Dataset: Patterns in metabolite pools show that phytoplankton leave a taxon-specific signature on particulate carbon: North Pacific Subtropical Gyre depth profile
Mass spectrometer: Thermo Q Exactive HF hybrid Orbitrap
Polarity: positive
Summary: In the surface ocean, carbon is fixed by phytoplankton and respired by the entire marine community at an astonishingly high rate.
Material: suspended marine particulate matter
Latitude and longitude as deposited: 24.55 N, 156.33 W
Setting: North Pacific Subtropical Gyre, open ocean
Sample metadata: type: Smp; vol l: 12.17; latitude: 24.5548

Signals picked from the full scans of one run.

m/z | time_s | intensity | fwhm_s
134.090 | 537 | 9.9e4 | 3
268.180 | 537 | 9.7e4 | 3
419.243 | 537 | 4.9e4 | 6
358.237 | 537 | 2.8e4 | 3
307.097 | 537 | 8.1e4 | 3
216.096 | 537 | 5.3e4 | 25
332.280 | 537 | 5.2e4 | 6
311.186 | 537 | 4.3e4 | 3
136.100 | 537 | 4.2e4 | 3
337.235 | 537 | 3.8e4 | 6
164.101 | 537 | 3.2e4 | 3
111.522 | 537 | 2.5e4 | 16
231.138 | 538 | 6.4e4 | 3
197.190 | 538 | 5.7e4 | 4
255.232 | 538 | 5.4e4 | 4
249.149 | 538 | 3.9e4 | 3
360.311 | 538 | 3.6e4 | 6
111.021 | 538 | 2.2e5 | 8
215.201 | 538 | 4.4e4 | 3
156.991 | 539 | 9.1e4 | 5
188.564 | 541 | 9.7e4 | 23
102.533 | 541 | 6.6e4 | 293
313.105 | 541 | 6.3e4 | 3
127.050 | 541 | 5.1e4 | 3
199.988 | 541 | 2.6e5 | 8
273.112 | 541 | 1.1e5 | 3
343.191 | 541 | 3.8e4 | 3
351.217 | 542 | 6.3e4 | 6
396.275 | 542 | 6.0e4 | 5
315.196 | 542 | 4.0e4 | 4
180.045 | 542 | 3.6e5 | 293
419.243 | 542 | 4.1e4 | 3
375.217 | 542 | 2.5e4 | 3
123.046 | 543 | 4.0e4 | 14
401.233 | 543 | 3.2e4 | 3
165.983 | 543 | 5.8e4 | 516
111.021 | 543 | 2.6e5 | 4
230.248 | 543 | 5.3e4 | 5
156.991 | 544 | 1.0e5 | 7
91.030 | 544 | 5.9e4 | 6
293.175 | 544 | 3.2e4 | 3
434.255 | 544 | 2.6e4 | 2
417.228 | 544 | 1.0e5 | 3
327.008 | 545 | 9.7e4 | 4
331.003 | 545 | 3.3e4 | 3
319.154 | 545 | 2.7e4 | 2
301.285 | 545 | 4.0e4 | 3
209.154 | 545 | 3.1e4 | 6
254.212 | 546 | 9.2e4 | 3
272.222 | 546 | 8.5e4 | 3
387.217 | 546 | 4.0e4 | 10
196.152 | 546 | 3.9e4 | 11
99.014 | 546 | 2.5e4 | 13
309.170 | 547 | 5.7e4 | 3
376.260 | 547 | 2.7e5 | 3
199.988 | 547 | 2.6e5 | 5
393.286 | 547 | 1.8e5 | 3
421.318 | 547 | 1.4e5 | 2
368.244 | 547 | 7.7e4 | 3
398.242 | 547 | 4.2e4 | 2
396.275 | 548 | 1.4e5 | 3
351.217 | 548 | 1.1e5 | 3
305.211 | 548 | 8.9e4 | 3
167.107 | 548 | 7.3e4 | 3
498.328 | 548 | 6.6e4 | 4
373.199 | 548 | 5.9e4 | 3
333.206 | 548 | 4.1e4 | 4
107.086 | 548 | 3.7e4 | 4
183.989 | 548 | 3.2e4 | 13
227.201 | 548 | 3.0e4 | 8
127.039 | 549 | 1.0e5 | 2
141.047 | 549 | 8.9e4 | 2
111.044 | 549 | 4.3e4 | 2
287.164 | 550 | 2.5e4 | 3
199.988 | 552 | 2.5e5 | 6
111.021 | 552 | 2.2e5 | 8
311.158 | 552 | 4.3e4 | 3
289.176 | 552 | 3.9e4 | 3
334.234 | 552 | 3.3e4 | 4
371.222 | 552 | 7.5e4 | 3
353.211 | 552 | 6.6e4 | 3
374.164 | 552 | 3.3e4 | 3
259.166 | 552 | 3.0e4 | 3
269.117 | 552 | 2.7e4 | 3
208.099 | 553 | 2.7e5 | 3
417.228 | 553 | 1.2e5 | 4
156.991 | 553 | 9.7e4 | 5
228.612 | 553 | 6.9e4 | 3
91.030 | 553 | 5.4e4 | 7
390.137 | 553 | 4.3e4 | 3
318.102 | 553 | 4.2e4 | 3
415.191 | 553 | 3.4e4 | 3
290.269 | 553 | 3.4e4 | 3
221.117 | 553 | 3.4e4 | 3
431.163 | 553 | 3.1e4 | 3
399.217 | 553 | 3.1e4 | 3
463.270 | 553 | 2.5e4 | 3
321.243 | 554 | 4.0e4 | 2
91.030 | 555 | 5.5e4 | 6
123.046 | 555 | 4.1e4 | 11
618.328 | 556 | 4.5e4 | 3
623.284 | 556 | 4.3e4 | 3
335.222 | 556 | 3.1e4 | 3
186.185 | 557 | 3.3e5 | 3
156.991 | 557 | 9.8e4 | 4
333.206 | 557 | 2.9e5 | 3
111.021 | 557 | 2.1e5 | 2
351.217 | 557 | 1.5e5 | 3
305.211 | 557 | 5.6e4 | 3
135.097 | 557 | 3.2e4 | 4
287.201 | 557 | 3.0e4 | 3
368.244 | 557 | 2.7e4 | 3
396.275 | 557 | 5.9e4 | 3
373.199 | 557 | 5.2e4 | 3
111.021 | 558 | 2.1e5 | 1
447.238 | 558 | 2.6e4 | 4
199.988 | 558 | 2.5e5 | 4
229.216 | 559 | 4.7e4 | 3
321.243 | 560 | 6.2e4 | 4
91.030 | 560 | 5.1e4 | 5
197.020 | 560 | 3.4e4 | 147
288.290 | 561 | 3.5e4 | 5
401.233 | 561 | 1.4e5 | 2
436.270 | 561 | 1.4e5 | 2
441.225 | 561 | 4.5e4 | 3
290.638 | 561 | 3.7e4 | 2
123.046 | 561 | 3.6e4 | 3
227.201 | 561 | 3.3e4 | 3
226.180 | 561 | 2.9e4 | 3
373.238 | 561 | 2.5e4 | 4
111.021 | 561 | 2.2e5 | 6
463.270 | 562 | 3.7e4 | 5
273.185 | 562 | 2.6e4 | 3
243.196 | 563 | 4.7e4 | 4
452.322 | 565 | 2.7e4 | 4
286.144 | 565 | 4.1e4 | 3
111.021 | 566 | 2.1e5 | 4
91.030 | 566 | 5.0e4 | 3
331.191 | 567 | 3.9e4 | 3
301.180 | 567 | 6.7e4 | 3
288.290 | 568 | 1.1e5 | 3
244.264 | 568 | 3.8e4 | 3
544.222 | 568 | 4.6e4 | 3
290.638 | 568 | 3.9e5 | 3
327.232 | 568 | 2.7e5 | 3
373.238 | 568 | 1.3e5 | 6
442.259 | 568 | 8.7e4 | 3
298.625 | 568 | 8.1e4 | 3
278.111 | 568 | 5.7e4 | 3
311.152 | 568 | 5.2e4 | 3
282.650 | 568 | 3.8e4 | 3
383.222 | 568 | 3.7e4 | 3
854.506 | 568 | 2.5e4 | 2
156.991 | 569 | 9.0e4 | 12
321.243 | 569 | 5.7e4 | 2
127.039 | 570 | 9.9e4 | 2
221.117 | 570 | 4.6e4 | 3
216.096 | 570 | 4.1e4 | 23
299.258 | 570 | 3.8e4 | 5
193.123 | 570 | 3.7e4 | 3
183.989 | 570 | 2.9e4 | 7
211.170 | 570 | 2.7e4 | 35
239.128 | 570 | 3.6e5 | 2
110.521 | 570 | 9.2e4 | 375
317.172 | 570 | 7.7e4 | 2
340.248 | 570 | 5.4e4 | 2
301.199 | 570 | 5.3e4 | 2
295.191 | 570 | 5.2e4 | 3
91.030 | 570 | 5.7e4 | 5
275.201 | 571 | 3.6e4 | 3
436.270 | 571 | 2.8e4 | 5
270.125 | 571 | 4.2e4 | 6
401.233 | 572 | 2.9e5 | 3
199.988 | 572 | 2.4e5 | 4
371.222 | 572 | 3.0e4 | 9
417.228 | 572 | 7.0e4 | 3
434.254 | 572 | 3.4e4 | 3
335.279 | 573 | 4.3e4 | 8
291.253 | 573 | 3.8e4 | 8
231.232 | 573 | 2.5e4 | 3
304.691 | 574 | 6.7e4 | 271
352.306 | 574 | 4.1e4 | 8
313.235 | 574 | 3.6e4 | 8
357.261 | 574 | 3.0e4 | 8
111.021 | 574 | 2.2e5 | 10
345.227 | 574 | 2.9e4 | 2
199.988 | 575 | 2.4e5 | 4
297.243 | 575 | 4.0e4 | 5
331.191 | 576 | 3.0e4 | 3
99.014 | 576 | 2.5e4 | 16
436.270 | 576 | 2.0e5 | 3
288.290 | 576 | 1.6e5 | 3
373.238 | 576 | 1.2e5 | 3
401.233 | 577 | 2.2e5 | 3
270.125 | 577 | 6.6e4 | 3
290.638 | 577 | 5.8e4 | 3
355.227 | 577 | 4.2e4 | 3
327.232 | 577 | 3.3e4 | 3
251.164 | 577 | 1.6e5 | 3
396.332 | 577 | 2.7e4 | 7
91.030 | 577 | 6.6e4 | 9
556.370 | 577 | 4.2e4 | 5
387.217 | 577 | 3.7e4 | 4
111.021 | 579 | 2.1e5 | 3
304.285 | 579 | 3.3e4 | 3
293.211 | 580 | 9.9e4 | 3
275.164 | 580 | 5.7e4 | 3
257.154 | 580 | 6.3e4 | 3
273.185 | 581 | 3.7e4 | 3
256.227 | 582 | 5.0e4 | 7
355.227 | 582 | 3.8e4 | 2
325.201 | 583 | 4.4e4 | 4
123.046 | 583 | 3.7e4 | 28
199.988 | 583 | 2.3e5 | 6
224.012 | 583 | 5.7e4 | 143
335.222 | 583 | 5.2e4 | 3
181.988 | 583 | 4.2e4 | 240
141.047 | 583 | 4.0e4 | 5
149.060 | 584 | 9.7e4 | 4
127.039 | 584 | 7.6e4 | 2
313.235 | 584 | 4.0e4 | 4
183.989 | 584 | 3.2e4 | 9
308.280 | 584 | 2.7e4 | 3
123.049 | 584 | 2.4e5 | 343
321.131 | 584 | 1.3e5 | 3
337.105 | 584 | 6.7e4 | 4
230.248 | 585 | 3.9e4 | 3
173.030 | 585 | 5.8e4 | 388
304.285 | 586 | 7.2e4 | 3
147.031 | 586 | 4.3e4 | 315
98.985 | 586 | 1.4e5 | 10
293.211 | 586 | 9.4e4 | 3
267.172 | 586 | 9.1e4 | 3
140.011 | 586 | 5.0e4 | 14
315.196 | 587 | 6.6e4 | 3
357.147 | 587 | 2.6e4 | 5
91.030 | 587 | 6.0e4 | 8
433.259 | 587 | 4.9e4 | 3
474.210 | 587 | 4.1e4 | 5
317.211 | 587 | 3.3e4 | 5
249.185 | 588 | 3.6e4 | 7
124.544 | 588 | 5.5e4 | 301
295.191 | 588 | 3.8e4 | 3
247.227 | 588 | 2.9e4 | 3
308.280 | 589 | 3.1e4 | 3
313.235 | 589 | 5.0e4 | 3
291.253 | 589 | 4.6e4 | 4
267.196 | 589 | 3.6e4 | 6
299.034 | 589 | 3.4e4 | 4
299.258 | 589 | 2.7e4 | 5
265.216 | 590 | 3.2e4 | 3
275.201 | 590 | 5.6e4 | 3
194.022 | 590 | 3.3e4 | 329
204.139 | 591 | 7.3e4 | 4
234.162 | 591 | 3.1e4 | 3
289.180 | 591 | 3.7e4 | 3
110.522 | 592 | 3.5e5 | 433
267.172 | 592 | 2.6e5 | 3
156.991 | 592 | 1.7e5 | 26
170.470 | 592 | 5.6e4 | 3
153.011 | 592 | 4.5e4 | 26
141.984 | 592 | 4.3e4 | 7
303.884 | 592 | 3.2e4 | 2
109.522 | 593 | 3.5e5 | 369
109.023 | 593 | 2.3e5 | 444
131.534 | 593 | 1.9e5 | 44
132.531 | 593 | 7.6e4 | 19
110.519 | 593 | 5.8e4 | 382
227.983 | 593 | 5.5e4 | 64
111.522 | 593 | 3.5e4 | 14
131.035 | 593 | 2.5e4 | 4
200.201 | 593 | 2.6e5 | 3
216.096 | 594 | 3.2e4 | 29
313.180 | 595 | 3.1e4 | 3
431.243 | 595 | 2.9e4 | 5
123.046 | 595 | 4.3e4 | 7
91.030 | 596 | 6.8e4 | 6
199.988 | 598 | 3.8e5 | 2
277.180 | 598 | 1.4e5 | 2
295.191 | 598 | 1.1e5 | 2
372.275 | 598 | 7.3e4 | 2
419.243 | 598 | 3.9e4 | 3
141.984 | 598 | 3.2e4 | 12
349.199 | 598 | 2.9e4 | 2
274.036 | 599 | 4.9e4 | 5
315.196 | 601 | 3.4e5 | 3
91.030 | 601 | 5.5e4 | 4
331.204 | 601 | 4.6e4 | 3
111.021 | 601 | 2.8e5 | 5
291.196 | 601 | 4.3e4 | 3
614.412 | 601 | 4.0e4 | 4
273.185 | 601 | 2.7e4 | 3
355.227 | 602 | 2.6e4 | 2
431.243 | 602 | 2.6e4 | 3
401.233 | 603 | 2.3e5 | 2
373.238 | 603 | 5.7e4 | 3
455.241 | 603 | 5.5e4 | 2
277.133 | 603 | 5.4e4 | 2
297.646 | 603 | 4.5e4 | 2
415.248 | 603 | 3.2e4 | 2
442.259 | 603 | 2.5e4 | 2
279.159 | 604 | 1.1e5 | 3
190.050 | 604 | 5.7e4 | 4
167.034 | 604 | 4.6e4 | 2
91.030 | 604 | 5.8e4 | 4
306.248 | 605 | 3.5e4 | 3
131.035 | 605 | 3.0e4 | 3
269.211 | 606 | 8.1e4 | 3
251.201 | 606 | 3.3e4 | 4
155.107 | 606 | 2.9e4 | 3
199.988 | 607 | 2.9e5 | 13
255.232 | 607 | 3.8e4 | 8
302.306 | 607 | 2.7e4 | 3
123.046 | 608 | 3.5e4 | 14
295.227 | 608 | 2.7e4 | 15
349.274 | 608 | 2.6e4 | 2
91.030 | 609 | 6.8e4 | 3
398.227 | 609 | 4.9e4 | 3
259.166 | 609 | 4.8e4 | 3
382.253 | 609 | 4.2e4 | 3
331.227 | 609 | 4.0e4 | 3
216.096 | 610 | 3.2e4 | 14
131.035 | 610 | 2.7e4 | 5
91.030 | 611 | 6.3e4 | 5
291.196 | 611 | 3.7e4 | 3
488.226 | 611 | 3.1e4 | 4
371.163 | 611 | 2.6e4 | 4
307.227 | 611 | 1.3e5 | 3
214.253 | 611 | 6.8e4 | 4
355.227 | 611 | 6.7e4 | 3
450.286 | 611 | 5.2e4 | 3
478.317 | 611 | 4.7e4 | 3
325.238 | 612 | 2.6e5 | 3
370.296 | 612 | 5.6e4 | 3
347.220 | 612 | 4.9e4 | 3
289.216 | 612 | 2.6e4 | 3
209.043 | 612 | 2.7e4 | 262
253.144 | 612 | 2.6e4 | 3
277.180 | 614 | 2.7e5 | 3
221.117 | 614 | 8.1e4 | 3
147.044 | 614 | 4.5e4 | 2
306.248 | 615 | 4.6e4 | 3
297.646 | 615 | 2.6e4 | 3
415.248 | 615 | 7.8e4 | 3
277.133 | 615 | 4.1e4 | 3
455.241 | 615 | 3.1e4 | 3
285.119 | 615 | 2.7e4 | 3
123.046 | 616 | 3.4e4 | 3
216.096 | 616 | 3.4e4 | 9
131.035 | 616 | 2.6e4 | 8
399.251 | 616 | 2.1e5 | 3
327.251 | 618 | 1.6e5 | 3
305.269 | 618 | 1.3e5 | 3
322.295 | 618 | 9.0e4 | 3
116.053 | 618 | 7.5e4 | 4
297.058 | 618 | 7.3e4 | 4
350.327 | 618 | 2.9e4 | 3
111.021 | 618 | 2.2e5 | 15
261.243 | 618 | 1.1e5 | 3
307.227 | 618 | 7.3e4 | 4
283.224 | 618 | 7.0e4 | 3
311.277 | 618 | 6.6e4 | 3
267.251 | 618 | 6.3e4 | 3
141.984 | 619 | 2.6e4 | 5
349.163 | 620 | 9.8e4 | 3
163.075 | 620 | 7.8e4 | 4
365.136 | 620 | 4.5e4 | 3
199.988 | 620 | 2.4e5 | 11
123.046 | 620 | 3.3e4 | 6
306.248 | 621 | 7.6e4 | 5
293.175 | 622 | 1.2e5 | 2
216.094 | 622 | 3.1e4 | 32
111.021 | 623 | 2.0e5 | 3
91.030 | 623 | 6.2e4 | 6
672.454 | 623 | 4.4e4 | 4
123.046 | 623 | 3.4e4 | 5
111.021 | 624 | 2.1e5 | 2
271.227 | 624 | 1.1e5 | 5
131.035 | 624 | 2.7e4 | 3
415.248 | 624 | 7.6e4 | 3
433.259 | 624 | 4.8e4 | 3
450.286 | 624 | 4.1e4 | 3
251.201 | 624 | 2.5e4 | 5
111.021 | 626 | 2.0e5 | 9
219.174 | 626 | 2.9e5 | 4
131.035 | 626 | 2.7e4 | 4
249.185 | 627 | 3.0e5 | 3
321.243 | 629 | 3.7e5 | 3
91.030 | 630 | 6.4e4 | 11
157.105 | 631 | 3.7e4 | 248
341.230 | 631 | 4.1e4 | 8
131.035 | 632 | 2.6e4 | 4
327.078 | 633 | 2.6e5 | 3
372.136 | 633 | 3.0e4 | 3
199.988 | 634 | 2.1e5 | 6
336.275 | 634 | 2.8e4 | 8
131.035 | 634 | 2.8e4 | 3
111.021 | 635 | 1.9e5 | 1
380.337 | 635 | 2.7e4 | 4
111.021 | 636 | 1.9e5 | 5
